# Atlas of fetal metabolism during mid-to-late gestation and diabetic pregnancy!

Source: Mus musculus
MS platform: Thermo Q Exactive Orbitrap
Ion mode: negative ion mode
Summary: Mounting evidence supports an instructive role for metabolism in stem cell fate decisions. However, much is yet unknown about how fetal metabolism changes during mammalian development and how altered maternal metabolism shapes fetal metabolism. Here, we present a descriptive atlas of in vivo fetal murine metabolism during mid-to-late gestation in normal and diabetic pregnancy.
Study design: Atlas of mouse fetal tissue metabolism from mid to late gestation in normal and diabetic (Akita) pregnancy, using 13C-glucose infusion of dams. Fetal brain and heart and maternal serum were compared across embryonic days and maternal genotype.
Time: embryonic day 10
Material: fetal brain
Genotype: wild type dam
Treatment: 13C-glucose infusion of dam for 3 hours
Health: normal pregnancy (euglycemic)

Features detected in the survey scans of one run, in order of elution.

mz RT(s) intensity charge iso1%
134.045 488 1.5e6 1 8
166.027 488 4.0e5 - -
174.086 488 3.6e5 1 11
159.028 491 1.1e6 1 7
300.047 491 4.5e5 1 10
165.038 494 4.8e5 1 5
366.065 494 3.8e5 1 17
147.028 497 9.7e6 1 5
129.017 497 6.3e6 1 6
171.004 497 2.5e6 1 8
87.007 497 8.7e5 1 4
487.096 497 8.4e5 1 19
111.007 497 6.6e5 1 5
274.102 497 4.6e5 1 16
191.018 500 1.6e7 1 7
209.028 500 7.2e6 1 5
94.979 500 1.4e6 - -
363.031 500 7.8e5 1 16
429.055 500 4.4e5 1 12
85.028 500 3.3e5 - -
401.054 503 4.2e6 1 14
419.065 503 3.1e6 1 14
383.044 503 2.2e6 1 14
381.041 503 6.3e5 1 20
409.040 503 3.4e5 1 17
427.050 503 3.3e5 1 17
210.026 510 2.5e7 1 4
192.016 510 2.1e6 - -
316.032 510 7.9e5 1 9
140.009 510 6.7e5 - -
632.095 510 5.7e5 - -
120.979 510 4.5e5 - -
323.026 510 4.1e5 1 27
130.060 510 3.6e5 - -
232.008 510 3.4e5 - -
606.069 513 9.2e6 1 27
302.531 513 1.7e6 2 26
166.012 513 9.8e5 1 8
298.021 513 9.0e5 1 10
612.089 513 3.8e5 1 32
